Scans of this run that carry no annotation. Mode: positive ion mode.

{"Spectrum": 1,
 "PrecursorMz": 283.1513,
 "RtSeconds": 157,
 "peaks": [[283.149,999],[123.046,396],[260.089,391],[237.043,331],[267.125,326],[115.088,320],[265.144,320],[218.062,315],[168.100,310],[225.156,304],[249.185,304],[157.100,288],[267.262,288],[281.113,266],[270.849,261],[194.003,250],[229.128,250],[281.139,206],[165.090,195],[112.082,185],[123.076,185],[192.062,185],[173.135,163],[259.151,103],[224.134,65]]}

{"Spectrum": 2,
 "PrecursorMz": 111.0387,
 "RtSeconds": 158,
 "peaks": [[98.512,999],[109.527,400],[74.979,374],[81.519,303],[82.176,39],[96.003,39]]}

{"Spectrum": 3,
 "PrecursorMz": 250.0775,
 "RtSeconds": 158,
 "peaks": [[193.055,999],[250.077,741],[238.107,515],[241.150,515],[85.027,484],[162.032,462],[157.083,439],[215.128,416],[217.152,416],[141.088,409],[169.097,401],[231.016,386],[232.078,386],[209.952,379],[192.136,371],[234.133,333],[201.921,303],[107.050,295],[163.076,295],[81.066,257],[221.052,257]]}

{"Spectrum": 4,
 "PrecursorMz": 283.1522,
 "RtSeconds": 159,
 "peaks": [[283.151,999],[265.143,898],[225.112,526],[144.083,319],[133.098,303],[251.061,282],[281.136,271],[263.163,266],[260.105,244],[278.048,244],[97.033,186],[261.071,165],[253.084,154],[257.250,154]]}

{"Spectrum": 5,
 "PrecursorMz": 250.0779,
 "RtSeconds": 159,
 "peaks": [[250.078,999],[123.083,500],[203.132,492],[194.109,484],[98.976,469],[133.050,453],[171.049,407],[237.022,400],[207.101,338],[217.150,338],[233.148,338],[142.076,307],[192.947,292],[157.083,277],[231.152,254],[221.058,230],[128.114,215],[101.059,123],[201.247,46]]}

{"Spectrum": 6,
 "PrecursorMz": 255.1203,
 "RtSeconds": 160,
 "peaks": [[195.096,999],[239.146,567],[163.077,373],[195.123,303],[97.068,283],[103.079,263],[196.102,259],[253.131,259],[125.000,253],[236.041,253],[133.082,244],[228.166,209],[221.082,184],[237.145,144]]}

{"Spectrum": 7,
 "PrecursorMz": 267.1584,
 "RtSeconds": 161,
 "peaks": [[267.155,999],[107.087,624],[179.001,507],[214.120,476],[158.066,445],[230.198,445],[232.123,437],[129.056,414],[133.100,406],[249.135,375],[193.118,359],[226.102,359],[205.123,351],[231.119,297],[213.039,273],[250.145,250],[247.783,211],[247.958,164],[247.742,117],[247.833,94],[131.155,47]]}

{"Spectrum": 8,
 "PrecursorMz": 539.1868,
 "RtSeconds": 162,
 "peaks": [[539.185,999],[281.143,548],[378.053,478],[297.164,456],[115.041,445],[193.085,423],[181.050,391],[209.087,386],[395.485,342],[362.160,326],[473.176,326],[347.137,320],[181.079,315],[337.194,315],[341.093,315],[301.049,310],[314.162,310],[341.133,310],[503.769,310],[511.069,310],[127.074,299],[163.069,288],[375.137,288],[461.090,288],[167.074,282],[265.134,282],[398.019,282],[135.080,271],[293.100,266],[175.074,261],[311.121,255],[186.095,250],[357.180,250],[313.095,244],[138.063,239],[189.087,239]]}

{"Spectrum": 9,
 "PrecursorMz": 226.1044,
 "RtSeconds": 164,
 "peaks": [[226.108,999],[109.065,431],[131.053,356],[116.957,314],[207.098,310],[180.019,286],[113.019,281],[141.958,281],[185.117,281],[123.079,272],[149.099,272],[191.071,272],[207.136,267],[209.146,230],[143.107,192],[160.961,192],[148.980,108],[138.023,56],[184.066,56],[177.219,28]]}

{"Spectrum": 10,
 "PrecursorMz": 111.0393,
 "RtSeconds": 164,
 "peaks": [[99.011,999],[87.002,559],[78.004,536],[99.029,471],[74.991,256],[105.113,176]]}

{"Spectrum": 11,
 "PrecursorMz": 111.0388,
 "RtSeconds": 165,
 "peaks": [[96.010,999],[87.015,881],[87.002,870],[97.027,787],[88.021,776],[99.009,694]]}

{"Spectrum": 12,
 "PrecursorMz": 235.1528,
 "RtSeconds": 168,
 "peaks": [[217.107,999],[219.106,261],[155.069,235],[217.150,210],[173.081,195],[111.043,184],[174.083,153],[218.108,146],[173.109,137],[205.087,129],[204.083,126],[216.012,108],[219.215,106],[89.057,95],[101.057,95],[117.052,95],[172.895,89],[156.073,86],[200.106,82],[170.997,78],[186.051,75],[176.138,71],[216.053,67],[201.095,66],[130.054,64],[189.092,62],[122.130,58],[176.169,53],[217.077,38],[217.215,35],[218.250,35],[131.080,33],[218.985,33]]}

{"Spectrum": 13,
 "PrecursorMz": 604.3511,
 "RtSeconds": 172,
 "peaks": [[604.344,999],[455.184,491],[305.158,436],[439.672,403],[587.330,386],[588.322,386],[295.074,381],[317.090,370],[178.120,364],[424.986,359],[371.166,342],[561.054,326],[446.236,315],[292.121,304],[602.832,298],[361.143,292],[123.085,287],[155.076,287],[173.127,287],[419.012,270],[137.058,265],[175.097,265],[560.221,265],[522.252,260],[597.961,260],[321.131,254],[310.154,248],[157.038,243],[240.145,243],[389.117,243],[481.271,243],[287.148,232],[297.007,232],[368.021,232],[156.078,226],[364.107,226]]}

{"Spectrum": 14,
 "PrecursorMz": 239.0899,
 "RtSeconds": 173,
 "peaks": [[239.091,999],[192.107,547],[120.082,404],[165.973,345],[106.072,333],[180.070,333],[221.117,321],[193.100,315],[166.086,291],[194.117,280],[93.071,268],[223.144,256],[181.974,232],[221.094,220],[121.084,208],[151.111,196],[203.090,172],[180.160,143]]}

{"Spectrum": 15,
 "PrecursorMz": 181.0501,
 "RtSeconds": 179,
 "peaks": [[181.047,999],[110.020,380],[123.070,343],[113.962,307],[159.966,307],[110.045,302],[163.997,291],[163.071,250],[140.981,239],[162.998,239],[88.926,224],[97.987,208],[153.055,182],[148.975,172],[143.993,135],[125.118,125]]}

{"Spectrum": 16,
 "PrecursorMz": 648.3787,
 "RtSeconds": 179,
 "peaks": [[631.347,999],[535.735,904],[301.132,868],[133.086,797],[243.124,797],[158.018,773],[347.148,761],[346.023,702],[344.169,654],[503.747,654],[125.060,630],[269.137,630],[287.154,630],[181.045,618],[271.091,618],[353.197,618],[460.496,618],[87.041,606],[119.054,606],[156.075,595],[222.141,595],[555.689,583],[632.380,583],[303.119,559],[175.100,547],[295.074,547],[129.058,535],[407.053,535],[285.133,511],[451.231,488],[499.144,488],[597.693,488],[632.448,488],[225.105,464],[327.197,464],[590.783,464]]}

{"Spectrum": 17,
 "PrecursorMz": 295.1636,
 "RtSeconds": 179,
 "peaks": [[295.164,999],[107.087,619],[107.052,571],[165.027,547],[105.087,468],[231.076,404],[133.057,396],[248.134,396],[237.157,389],[167.037,380],[279.143,365],[255.906,301],[258.879,301],[293.107,301],[133.089,293],[159.092,278],[237.108,262],[139.051,238],[211.071,238],[88.919,206],[209.120,206],[209.077,48]]}

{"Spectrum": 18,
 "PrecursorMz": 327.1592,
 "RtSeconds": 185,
 "peaks": [[89.060,999],[221.136,666],[197.114,575],[274.170,566],[133.087,549],[134.088,549],[199.121,549],[177.111,541],[284.127,524],[285.043,524],[327.164,500],[281.099,491],[291.126,475],[137.058,458],[323.901,458],[117.088,450],[113.003,441],[309.276,441],[158.153,433],[163.074,433],[149.090,416],[301.132,408],[185.044,400],[278.061,400],[247.133,391],[309.245,391],[229.065,375],[251.083,375],[308.155,375],[296.291,366],[296.781,341],[229.011,316],[225.081,308],[295.129,308],[181.050,291],[304.092,241]]}

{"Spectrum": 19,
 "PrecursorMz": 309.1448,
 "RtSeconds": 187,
 "peaks": [[307.152,999],[171.101,614],[272.885,596],[173.992,568],[181.106,559],[263.073,541],[229.156,532],[101.059,504],[160.989,477],[210.159,477],[281.093,467],[122.044,458],[123.081,458],[139.051,458],[142.055,458],[291.147,431],[233.075,394],[290.181,394],[211.137,385],[221.070,376],[175.063,367],[274.187,302],[283.053,275],[293.199,266],[289.842,257],[153.090,174],[293.129,165],[234.063,92]]}

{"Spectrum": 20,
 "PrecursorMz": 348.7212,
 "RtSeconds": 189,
 "peaks": [[319.093,999],[310.087,572],[131.067,555],[328.094,539],[219.018,527],[97.029,450],[177.112,439],[193.050,433],[238.076,422],[193.091,411],[164.106,394],[257.075,383],[295.180,383],[205.097,377],[205.163,377],[222.156,366],[199.129,350],[340.203,350],[111.869,344],[133.086,344],[221.143,344],[89.059,339],[155.101,333],[214.056,328],[271.042,328],[210.108,311],[166.093,300],[237.022,294],[284.057,294],[340.722,294],[179.068,289],[183.064,289],[238.098,289],[333.180,289],[220.110,283],[312.135,283]]}

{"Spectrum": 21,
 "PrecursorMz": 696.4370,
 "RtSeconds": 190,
 "peaks": [[696.429,999],[133.086,818],[271.093,553],[343.038,507],[161.059,492],[323.186,492],[167.076,484],[368.131,484],[397.179,477],[365.166,447],[341.160,439],[392.140,439],[87.047,431],[165.055,424],[309.129,394],[321.035,386],[382.111,386],[395.185,379],[442.160,379],[217.077,371],[270.123,371],[585.081,371],[207.101,363],[221.150,363],[335.976,363],[451.176,363],[264.122,356],[389.126,348],[578.129,348],[679.408,348],[147.096,333],[291.116,333],[298.118,333],[553.167,333],[186.024,325],[376.077,318]]}

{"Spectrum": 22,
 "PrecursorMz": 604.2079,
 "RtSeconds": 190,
 "peaks": [[604.209,999],[441.148,406],[347.063,345],[191.069,276],[249.033,276],[313.144,272],[440.142,272],[242.947,260],[193.085,256],[331.120,252],[309.166,248],[474.184,248],[390.237,240],[186.165,236],[217.089,236],[89.102,224],[186.046,224],[384.115,219],[450.079,219],[279.153,211],[285.023,211],[460.974,211],[209.045,207],[367.205,203],[384.174,203],[185.047,199],[367.175,199],[601.193,199],[237.178,195],[327.194,195],[335.051,195],[372.143,195],[457.150,187],[492.196,187],[357.138,183],[281.129,179]]}

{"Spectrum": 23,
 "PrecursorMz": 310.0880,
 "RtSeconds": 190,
 "peaks": [[263.104,999],[264.108,845],[291.103,692],[158.987,580],[177.057,572],[211.072,572],[219.020,572],[258.211,563],[245.096,555],[93.077,512],[223.076,504],[191.091,495],[224.056,478],[112.953,444],[170.073,435],[208.977,427],[248.883,427],[257.094,418],[202.083,410],[217.142,410],[249.090,410],[292.104,410],[127.076,401],[200.045,401],[145.049,393],[291.062,384],[110.060,376],[161.135,359],[236.108,359],[275.063,359],[221.058,333],[273.177,333],[220.034,324],[105.032,316],[253.106,307],[237.181,299]]}

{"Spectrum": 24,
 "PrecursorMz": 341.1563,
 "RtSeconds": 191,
 "peaks": [[341.158,999],[236.114,396],[163.076,384],[212.045,384],[270.097,384],[254.119,366],[319.075,347],[327.118,335],[192.070,329],[323.175,329],[182.052,317],[263.157,311],[325.097,311],[325.126,311],[175.076,305],[339.293,305],[267.152,299],[245.068,292],[129.072,274],[167.073,274],[318.113,268],[339.153,256],[222.064,250],[281.129,244],[205.103,225],[251.171,219],[147.113,207],[221.111,189],[260.186,177],[307.151,177],[258.173,171],[284.067,171],[295.098,158],[330.203,158],[259.087,152],[337.680,91]]}

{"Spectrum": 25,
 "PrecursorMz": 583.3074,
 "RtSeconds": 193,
 "peaks": [[395.205,999],[396.203,516],[175.034,125],[268.081,124],[452.139,120],[181.045,119],[207.067,115],[193.082,110],[298.087,108],[522.215,108],[148.048,106],[183.131,106],[235.265,106],[435.169,103],[191.071,101],[262.103,101],[544.699,101],[163.033,98],[167.055,98],[410.944,98],[293.097,94],[189.114,92],[393.175,92],[226.057,91],[242.111,91],[369.108,91],[377.184,89],[392.195,89],[221.076,85],[227.087,85],[331.045,85],[398.197,85],[449.180,85],[486.241,84],[551.185,84],[397.213,78]]}

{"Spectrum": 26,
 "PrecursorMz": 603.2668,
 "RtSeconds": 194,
 "peaks": [[123.070,999],[227.063,938],[165.101,926],[153.058,914],[245.071,865],[167.071,780],[416.107,768],[458.962,731],[378.103,670],[600.876,670],[199.073,658],[207.101,658],[249.116,634],[183.064,622],[221.058,622],[269.137,622],[489.174,597],[351.212,585],[299.073,573],[321.095,561],[216.138,548],[517.289,548],[168.074,536],[303.673,536],[415.078,536],[193.052,524],[302.109,524],[113.022,512],[195.065,512],[209.111,500],[493.113,500],[137.097,488],[304.685,488],[302.189,475],[307.140,475],[318.195,475]]}

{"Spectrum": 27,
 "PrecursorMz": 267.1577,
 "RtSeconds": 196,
 "peaks": [[209.117,999],[249.144,901],[231.134,747],[144.033,560],[109.103,552],[254.107,503],[121.106,495],[247.114,479],[187.037,447],[179.134,422],[251.206,414],[81.069,406],[107.050,406],[242.068,406],[165.083,341],[191.137,333],[213.126,325],[159.002,309],[233.197,276],[209.206,179],[125.054,171]]}

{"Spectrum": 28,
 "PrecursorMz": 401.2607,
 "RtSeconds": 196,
 "peaks": [[384.233,999],[133.084,880],[395.226,648],[371.227,524],[265.167,500],[221.140,494],[243.156,465],[90.068,430],[177.112,401],[287.171,371],[321.109,371],[186.114,366],[393.256,366],[288.176,361],[155.098,346],[393.759,346],[89.060,341],[166.091,341],[307.098,341],[124.079,336],[263.154,331],[276.165,326],[329.110,316],[153.085,312],[232.132,312],[384.345,312],[151.835,307],[351.211,307],[367.226,307],[392.750,301],[117.095,287],[217.103,287],[340.198,287],[365.165,287],[199.127,282],[273.016,277]]}

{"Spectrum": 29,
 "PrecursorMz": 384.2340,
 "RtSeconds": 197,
 "peaks": [[384.234,999],[142.100,355],[155.103,345],[133.083,292],[134.033,253],[345.742,246],[140.067,232],[223.129,232],[137.058,229],[259.103,225],[291.092,218],[343.174,218],[133.107,215],[199.255,211],[331.230,200],[367.226,193],[319.256,183],[177.118,179],[185.112,179],[233.130,179],[265.160,179],[187.110,176],[333.176,176],[328.115,172],[228.134,169],[365.071,165],[238.073,158],[221.138,155],[319.107,155],[169.891,144],[325.155,144],[351.212,144],[366.223,144],[279.123,141],[193.088,137],[244.950,137]]}

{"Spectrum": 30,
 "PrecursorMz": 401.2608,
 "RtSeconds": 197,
 "peaks": [[384.236,999],[89.059,977],[221.145,789],[393.749,782],[133.086,760],[232.126,644],[392.751,594],[288.244,579],[133.102,550],[362.230,543],[395.236,543],[129.054,500],[188.104,500],[229.056,485],[265.161,485],[268.173,470],[373.122,470],[140.041,456],[246.146,456],[288.689,456],[102.064,449],[373.210,449],[351.190,442],[132.109,420],[146.013,420],[205.013,420],[298.029,420],[195.121,413],[247.083,413],[287.168,413],[250.142,405],[393.237,398],[399.270,398],[183.097,384],[131.053,376],[177.109,376]]}

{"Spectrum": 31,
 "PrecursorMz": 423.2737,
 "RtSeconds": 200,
 "peaks": [[406.251,999],[133.083,511],[417.243,270],[183.137,262],[340.062,258],[276.149,254],[271.153,250],[120.078,242],[277.141,238],[177.109,234],[155.106,230],[309.191,226],[181.042,222],[221.134,214],[173.059,210],[177.089,210],[218.104,210],[404.230,210],[89.059,206],[90.063,206],[210.113,206],[415.268,206],[168.106,202],[231.098,198],[175.076,194],[183.089,194],[407.252,194],[253.103,190],[421.082,190],[265.164,186],[353.175,182],[421.166,182],[243.152,174],[300.140,174],[366.162,174],[347.189,170]]}

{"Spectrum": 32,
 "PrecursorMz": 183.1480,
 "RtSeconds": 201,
 "peaks": [[183.147,999],[156.139,963],[95.053,410],[135.085,310],[101.075,306],[165.088,297],[156.160,266],[100.074,261],[157.137,261],[159.968,257],[96.089,252],[141.090,252],[164.055,248],[127.112,243],[143.995,239],[162.004,230],[177.982,216],[110.954,203],[131.977,198],[123.044,185],[141.960,185]]}

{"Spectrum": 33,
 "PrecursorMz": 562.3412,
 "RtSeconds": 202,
 "peaks": [[133.087,999],[556.310,949],[360.207,619],[293.168,578],[89.060,561],[553.826,553],[223.113,537],[254.103,528],[400.188,520],[494.076,520],[529.679,512],[221.141,487],[181.047,479],[267.092,479],[317.139,479],[513.174,479],[261.123,462],[362.167,429],[379.187,429],[552.797,429],[554.809,429],[323.229,421],[546.375,421],[527.257,413],[547.291,413],[155.066,396],[312.153,396],[554.322,396],[166.878,388],[167.079,388],[199.076,388],[331.115,388],[362.247,388],[548.482,388],[179.068,380],[545.319,380]]}

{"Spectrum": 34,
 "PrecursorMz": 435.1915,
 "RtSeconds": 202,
 "peaks": [[181.049,999],[167.070,520],[177.109,502],[242.056,389],[384.240,375],[418.172,353],[133.083,348],[124.082,344],[419.166,325],[147.077,316],[435.188,316],[285.110,307],[157.063,294],[295.167,289],[202.063,285],[191.105,280],[307.074,280],[356.684,280],[162.105,271],[282.104,267],[343.097,267],[191.087,262],[199.129,262],[131.069,258],[149.029,258],[372.116,258],[398.218,258],[164.111,249],[356.166,249],[399.140,249],[162.060,244],[212.051,244],[353.216,244],[428.756,244],[93.069,235],[428.268,230]]}

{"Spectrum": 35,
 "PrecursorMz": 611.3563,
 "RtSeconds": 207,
 "peaks": [[89.061,999],[441.283,692],[291.087,630],[415.260,630],[609.194,546],[267.165,538],[360.207,538],[177.113,522],[265.177,515],[404.243,492],[459.277,484],[325.108,476],[369.223,469],[133.084,461],[184.101,461],[600.826,461],[609.130,461],[433.251,453],[203.002,446],[309.119,446],[335.184,438],[464.147,438],[151.098,430],[181.050,430],[218.994,430],[233.088,430],[244.123,423],[309.164,415],[336.140,415],[351.184,415],[556.346,415],[251.168,407],[611.349,407],[381.187,400],[149.058,392],[251.127,392]]}

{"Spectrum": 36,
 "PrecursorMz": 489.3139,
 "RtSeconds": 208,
 "peaks": [[480.802,999],[483.279,523],[472.291,497],[213.251,362],[151.101,346],[450.315,320],[274.177,316],[102.066,303],[484.009,299],[243.152,282],[252.206,282],[166.088,274],[473.301,274],[133.092,261],[481.288,261],[135.101,257],[144.076,257],[89.061,249],[299.166,249],[265.162,245],[305.149,245],[483.785,245],[167.071,240],[221.141,240],[481.816,236],[146.976,232],[419.260,232],[210.120,228],[221.117,228],[347.008,223],[388.119,223],[451.206,223],[455.262,223],[237.136,219],[273.072,219],[338.151,219]]}

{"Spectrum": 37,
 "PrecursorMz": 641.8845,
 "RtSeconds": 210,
 "peaks": [[177.107,999],[315.679,614],[137.060,606],[295.067,598],[179.129,581],[536.983,581],[601.358,581],[218.083,532],[367.213,516],[405.134,516],[569.315,516],[562.133,508],[641.881,508],[639.366,500],[173.070,491],[265.108,483],[480.155,467],[135.073,459],[219.120,459],[323.190,450],[349.121,450],[393.219,450],[126.112,442],[184.074,442],[309.063,442],[327.115,442],[506.320,442],[157.088,426],[167.070,426],[328.692,426],[545.808,426],[382.041,418],[315.230,410],[633.879,410],[239.151,401],[321.102,393]]}

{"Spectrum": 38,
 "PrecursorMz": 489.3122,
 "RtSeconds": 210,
 "peaks": [[456.278,999],[80.960,604],[203.098,596],[281.073,540],[137.063,532],[486.654,500],[195.007,475],[262.058,475],[329.164,475],[441.215,459],[487.136,443],[132.097,435],[183.115,427],[477.097,419],[225.992,411],[436.215,411],[201.885,395],[423.128,387],[287.127,362],[207.144,354],[209.114,346],[385.187,346],[218.039,330],[370.175,330],[471.232,330],[435.268,314],[177.105,306],[247.058,306],[299.148,290],[416.188,290],[455.111,282],[319.203,274],[193.121,266],[487.237,258],[263.134,242],[313.155,242]]}

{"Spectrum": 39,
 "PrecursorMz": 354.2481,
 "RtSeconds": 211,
 "peaks": [[354.246,999],[147.104,504],[209.120,272],[177.113,233],[135.089,223],[260.154,223],[331.214,223],[87.047,206],[141.090,203],[205.121,197],[227.126,197],[329.095,197],[103.000,190],[235.140,190],[277.137,190],[314.218,190],[352.215,190],[249.165,187],[299.162,187],[182.992,180],[250.158,180],[335.171,180],[169.097,177],[338.235,177],[133.080,174],[168.036,170],[197.058,170],[129.094,164],[111.080,160],[103.075,154],[337.227,154],[207.081,147],[252.013,144],[253.150,144],[241.156,141],[165.121,138]]}

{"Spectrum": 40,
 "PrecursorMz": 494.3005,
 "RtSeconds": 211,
 "peaks": [[89.059,999],[133.083,957],[249.139,579],[251.090,579],[178.112,537],[246.084,537],[221.138,529],[274.150,529],[492.150,529],[369.292,520],[176.077,512],[486.119,487],[266.155,479],[406.195,479],[267.028,437],[463.252,428],[289.166,420],[284.171,411],[472.264,411],[220.981,403],[236.114,403],[455.722,395],[477.267,395],[223.093,378],[177.110,369],[347.211,369],[225.129,361],[243.146,353],[456.155,353],[156.991,327],[279.150,327],[492.257,327],[237.007,319],[377.161,319],[234.151,311],[286.804,311]]}

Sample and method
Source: Homo sapiens
Acquired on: maXis
Treatment: personal products resumed
Time: week 8.5
Clinical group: healthy
Material: skin swab, Face
Method: C18 positive ESI, maXis Q-TOF
Title: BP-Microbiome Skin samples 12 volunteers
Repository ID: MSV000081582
